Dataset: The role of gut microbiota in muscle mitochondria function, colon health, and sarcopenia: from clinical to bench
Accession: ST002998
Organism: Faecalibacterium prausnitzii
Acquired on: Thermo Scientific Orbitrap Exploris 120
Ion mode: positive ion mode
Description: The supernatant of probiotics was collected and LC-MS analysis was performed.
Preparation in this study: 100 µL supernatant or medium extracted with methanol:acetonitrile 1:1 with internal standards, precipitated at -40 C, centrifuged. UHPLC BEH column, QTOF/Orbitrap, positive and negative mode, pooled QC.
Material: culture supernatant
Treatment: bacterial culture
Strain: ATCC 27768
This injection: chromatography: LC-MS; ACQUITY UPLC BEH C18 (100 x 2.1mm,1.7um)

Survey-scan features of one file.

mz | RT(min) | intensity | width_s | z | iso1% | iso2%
745.4 | 3.29 | 2.9e5 | 3 | - | - | -
126.1 | 3.29 | 2.7e5 | 13 | - | - | -
600.3 | 3.29 | 2.3e5 | 9 | - | - | -
104.1 | 3.29 | 2.3e5 | 5 | - | - | -
168.1 | 3.30 | 1.0e6 | 5 | - | - | -
102.1 | 3.30 | 4.3e5 | 3 | - | - | -
199.1 | 3.30 | 3.1e5 | 11 | - | - | -
261.1 | 3.30 | 2.9e5 | 6 | - | - | -
348.2 | 3.30 | 2.1e5 | 3 | - | - | -
359.3 | 3.31 | 3.1e6 | 4 | - | - | -
795.4 | 3.31 | 2.4e6 | 3 | - | - | -
835.4 | 3.31 | 1.3e6 | 3 | 1 | 43 | -
686.4 | 3.31 | 1.2e6 | 5 | 1 | 38 | -
459.3 | 3.31 | 7.0e5 | 3 | - | - | -
833.4 | 3.31 | 6.2e5 | 3 | 1 | 45 | -
435.2 | 3.31 | 6.1e5 | 3 | - | - | -
497.2 | 3.31 | 3.9e5 | 3 | - | - | -
285.1 | 3.31 | 3.2e5 | 5 | - | - | -
265.1 | 3.31 | 2.3e5 | 4 | - | - | -
518.2 | 3.32 | 3.6e5 | 3 | - | - | -
440.2 | 3.33 | 3.3e6 | 3 | 1 | 21 | -
296.1 | 3.33 | 2.9e6 | 3 | - | - | -
326.2 | 3.33 | 2.7e6 | 2 | - | - | -
329.2 | 3.33 | 2.7e6 | 3 | 1 | 13 | -
644.3 | 3.33 | 2.5e6 | 3 | - | - | -
239.1 | 3.33 | 2.0e6 | 3 | - | - | -
241.1 | 3.33 | 1.5e6 | 3 | - | - | -
346.2 | 3.33 | 1.5e6 | 8 | 1 | 16 | -
691.3 | 3.33 | 1.4e6 | 2 | - | - | -
653.4 | 3.33 | 1.3e6 | 2 | - | - | -
195.1 | 3.33 | 1.2e6 | 3 | - | - | -
867.4 | 3.33 | 1.2e6 | 3 | - | - | -
194.1 | 3.33 | 1.0e6 | 3 | - | - | -
646.3 | 3.33 | 9.1e5 | 5 | - | - | -
710.4 | 3.33 | 9.0e5 | 4 | - | - | -
613.2 | 3.33 | 8.8e5 | 2 | - | - | -
524.2 | 3.33 | 8.4e5 | 4 | - | - | -
478.2 | 3.33 | 8.1e5 | 3 | - | - | -
404.2 | 3.33 | 7.8e5 | 2 | - | - | -
240.1 | 3.33 | 7.2e5 | 5 | - | - | -
736.4 | 3.33 | 7.0e5 | 3 | - | - | -
736.9 | 3.33 | 6.8e5 | 3 | - | - | -
1036.6 | 3.33 | 6.7e5 | 4 | - | - | -
738.4 | 3.33 | 5.7e5 | 9 | - | - | -
318.2 | 3.33 | 5.6e5 | 4 | 1 | 23 | -
291.1 | 3.33 | 5.3e5 | 4 | - | - | -
1037.1 | 3.33 | 5.3e5 | 4 | - | - | -
417.2 | 3.33 | 5.2e5 | 5 | - | - | -
513.2 | 3.33 | 5.1e5 | 6 | - | - | -
367.2 | 3.33 | 4.9e5 | 6 | - | - | -
342.2 | 3.33 | 4.4e5 | 3 | - | - | -
447.2 | 3.33 | 4.4e5 | 4 | - | - | -
337.2 | 3.33 | 4.2e5 | 3 | - | - | -
249.1 | 3.33 | 4.0e5 | 4 | - | - | -
280.1 | 3.33 | 3.9e5 | 4 | - | - | -
124.1 | 3.33 | 3.8e5 | 6 | - | - | -
157.1 | 3.33 | 3.8e5 | 4 | - | - | -
243.1 | 3.33 | 3.6e5 | 4 | - | - | -
316.1 | 3.33 | 3.6e5 | 7 | - | - | -
392.2 | 3.33 | 3.3e5 | 9 | - | - | -
223.1 | 3.33 | 3.1e5 | 2 | - | - | -
437.2 | 3.33 | 3.0e5 | 4 | - | - | -
454.3 | 3.33 | 3.0e5 | 5 | - | - | -
713.9 | 3.33 | 3.0e5 | 3 | - | - | -
305.2 | 3.33 | 2.9e5 | 3 | - | - | -
554.3 | 3.33 | 2.7e5 | 2 | - | - | -
1045.6 | 3.33 | 2.6e5 | 4 | - | - | -
314.2 | 3.33 | 2.6e5 | 11 | - | - | -
384.2 | 3.33 | 2.2e5 | 7 | - | - | -
558.8 | 3.33 | 2.0e5 | 3 | - | - | -
369.2 | 3.33 | 2.0e5 | 4 | - | - | -
143.1 | 3.34 | 1.6e6 | 3 | - | - | -
829.4 | 3.34 | 1.3e6 | 3 | 1 | 49 | -
859.4 | 3.34 | 7.4e5 | 3 | 1 | 52 | -
213.1 | 3.34 | 6.9e5 | 4 | - | - | -
278.1 | 3.34 | 4.8e5 | 3 | - | - | -
488.3 | 3.34 | 2.2e5 | 5 | - | - | -
534.3 | 3.36 | 3.6e5 | 3 | - | - | -
501.3 | 3.37 | 2.9e6 | 3 | - | - | -
81.2 | 3.37 | 2.7e6 | 3 | - | - | -
475.2 | 3.37 | 2.2e6 | 5 | 1 | 23 | -
583.2 | 3.37 | 2.2e6 | 3 | - | - | -
645.3 | 3.37 | 1.9e6 | 5 | - | - | -
253.1 | 3.37 | 1.8e6 | 4 | - | - | -
753.4 | 3.37 | 1.7e6 | 4 | - | - | -
756.4 | 3.37 | 1.6e6 | 3 | 1 | 24 | -
711.4 | 3.37 | 1.6e6 | 3 | 1 | 26 | -
752.9 | 3.37 | 1.5e6 | 3 | 1 | 42 | -
619.3 | 3.37 | 1.5e6 | 5 | - | - | -
768.3 | 3.37 | 1.2e6 | 4 | 1 | 61 | -
610.3 | 3.37 | 1.1e6 | 2 | - | - | -
405.2 | 3.37 | 1.1e6 | 3 | - | - | -
559.3 | 3.37 | 1.0e6 | 3 | 1 | 39 | -
81.3 | 3.37 | 9.7e5 | 5 | - | - | -
711.9 | 3.37 | 9.7e5 | 3 | - | - | -
244.1 | 3.37 | 8.6e5 | 3 | - | - | -
699.3 | 3.37 | 7.8e5 | 3 | - | - | -
627.2 | 3.37 | 7.5e5 | 3 | - | - | -
456.3 | 3.37 | 6.9e5 | 3 | - | - | -
761.4 | 3.37 | 6.4e5 | 5 | - | - | -
662.3 | 3.37 | 5.8e5 | 5 | - | - | -
237.1 | 3.37 | 5.8e5 | 2 | - | - | -
709.3 | 3.37 | 5.7e5 | 3 | - | - | -
628.3 | 3.37 | 5.3e5 | 3 | - | - | -
614.3 | 3.37 | 5.0e5 | 3 | - | - | -
1044.6 | 3.37 | 5.0e5 | 5 | - | - | -
1045.1 | 3.37 | 4.5e5 | 3 | - | - | -
612.3 | 3.37 | 4.1e5 | 5 | 1 | 51 | -
364.2 | 3.37 | 3.8e5 | 3 | - | - | -
698.4 | 3.37 | 3.5e5 | 3 | - | - | -
764.9 | 3.37 | 3.4e5 | 3 | - | - | -
212.1 | 3.37 | 3.2e5 | 3 | - | - | -
509.2 | 3.37 | 3.1e5 | 3 | - | - | -
641.4 | 3.37 | 3.0e5 | 3 | - | - | -
183.1 | 3.37 | 2.9e5 | 3 | - | - | -
283.1 | 3.37 | 2.7e5 | 8 | - | - | -
739.4 | 3.37 | 2.4e5 | 7 | - | - | -
214.1 | 3.37 | 2.1e5 | 4 | - | - | -
752.3 | 3.38 | 2.0e6 | 3 | - | - | -
523.2 | 3.38 | 1.3e6 | 4 | - | - | -
567.3 | 3.38 | 1.2e6 | 2 | - | - | -
722.4 | 3.38 | 8.2e5 | 5 | - | - | -
202.1 | 3.38 | 5.4e5 | 3 | - | - | -
320.2 | 3.39 | 1.4e6 | 3 | - | - | -
798.3 | 3.40 | 3.2e6 | 3 | - | - | -
562.9 | 3.40 | 2.6e6 | 8 | - | - | -
776.3 | 3.40 | 2.5e6 | 3 | - | - | -
887.4 | 3.40 | 2.3e6 | 3 | - | - | -
389.0 | 3.40 | 2.0e6 | 3 | - | - | -
703.3 | 3.40 | 1.9e6 | 3 | - | - | -
415.0 | 3.40 | 1.7e6 | 8 | - | - | -
285.0 | 3.40 | 1.7e6 | 8 | - | - | -
725.3 | 3.40 | 1.2e6 | 3 | - | - | -
471.1 | 3.40 | 1.2e6 | 2 | - | - | -
316.9 | 3.40 | 9.1e5 | 3 | - | - | -
281.1 | 3.40 | 4.7e5 | 2 | - | - | -
741.4 | 3.40 | 3.8e5 | 3 | - | - | -
553.0 | 3.41 | 8.5e5 | 4 | - | - | -
787.5 | 3.43 | 3.1e6 | 3 | - | - | -
556.0 | 3.43 | 2.9e6 | 2 | - | - | -
775.5 | 3.43 | 2.7e6 | 3 | - | - | -
553.5 | 3.43 | 2.2e6 | 3 | - | - | -
831.0 | 3.43 | 2.1e6 | 2 | - | - | -
898.5 | 3.43 | 1.9e6 | 2 | - | - | -
799.5 | 3.43 | 1.9e6 | 3 | - | - | -
786.4 | 3.43 | 1.7e6 | 7 | - | - | -
747.0 | 3.43 | 1.7e6 | 3 | - | - | -
939.5 | 3.43 | 1.7e6 | 3 | - | - | -
652.5 | 3.43 | 1.6e6 | 2 | - | - | -
502.0 | 3.43 | 1.6e6 | 3 | - | - | -
980.5 | 3.43 | 1.5e6 | 5 | - | - | -
542.0 | 3.43 | 1.3e6 | 4 | - | - | -
1118.1 | 3.43 | 1.2e6 | 2 | - | - | -
512.5 | 3.43 | 1.1e6 | 3 | - | - | -
886.6 | 3.43 | 1.1e6 | 3 | - | - | -
735.0 | 3.43 | 1.1e6 | 3 | - | - | -
720.0 | 3.44 | 3.4e6 | 3 | 1 | 26 | -
828.5 | 3.44 | 3.4e6 | 2 | - | - | -
773.0 | 3.44 | 3.4e6 | 3 | - | - | -
978.0 | 3.44 | 3.4e6 | 3 | - | - | -
1089.0 | 3.44 | 3.2e6 | 3 | 1 | 27 | -
1036.1 | 3.44 | 3.0e6 | 2 | - | - | -
855.0 | 3.44 | 2.8e6 | 3 | - | - | -
884.0 | 3.44 | 2.7e6 | 3 | - | - | -
568.5 | 3.44 | 2.5e6 | 4 | - | - | -
744.0 | 3.44 | 2.5e6 | 3 | - | - | -
910.5 | 3.44 | 2.5e6 | 2 | - | - | -
869.5 | 3.44 | 2.2e6 | 2 | - | - | -
583.0 | 3.44 | 2.2e6 | 3 | - | - | -
758.5 | 3.44 | 2.1e6 | 2 | - | - | -
1031.0 | 3.44 | 2.1e6 | 3 | 1 | 27 | -
717.5 | 3.44 | 2.1e6 | 3 | - | - | -
826.0 | 3.44 | 2.0e6 | 3 | - | - | -
75.4 | 3.44 | 1.9e6 | 3 | - | - | -
676.5 | 3.44 | 1.8e6 | 3 | - | - | -
802.5 | 3.44 | 1.8e6 | 3 | - | - | -
609.5 | 3.44 | 1.8e6 | 5 | - | - | -
527.5 | 3.44 | 1.8e6 | 5 | - | - | -
855.5 | 3.44 | 1.8e6 | 4 | - | - | -
691.5 | 3.44 | 1.8e6 | 4 | - | - | -
756.0 | 3.44 | 1.7e6 | 4 | - | - | -
761.5 | 3.44 | 1.7e6 | 4 | - | - | -
635.5 | 3.44 | 1.6e6 | 4 | - | - | -
858.0 | 3.44 | 1.6e6 | 3 | - | - | -
763.9 | 3.44 | 1.6e6 | 9 | - | - | -
662.0 | 3.44 | 1.6e6 | 5 | - | - | -
720.5 | 3.44 | 1.6e6 | 4 | - | - | -
843.5 | 3.44 | 1.5e6 | 4 | - | - | -
937.0 | 3.44 | 1.5e6 | 3 | - | - | -
750.3 | 3.44 | 1.5e6 | 2 | - | - | -
498.0 | 3.44 | 1.5e6 | 5 | - | - | -
884.5 | 3.44 | 1.5e6 | 4 | - | - | -
776.0 | 3.44 | 1.4e6 | 5 | - | - | -
1060.0 | 3.44 | 1.4e6 | 2 | - | - | -
665.0 | 3.44 | 1.4e6 | 3 | - | - | -
679.5 | 3.44 | 1.4e6 | 5 | - | - | -
706.0 | 3.44 | 1.3e6 | 3 | - | - | -
774.9 | 3.44 | 1.3e6 | 6 | - | - | -
881.5 | 3.44 | 1.2e6 | 4 | - | - | -
896.5 | 3.44 | 1.2e6 | 4 | - | - | -
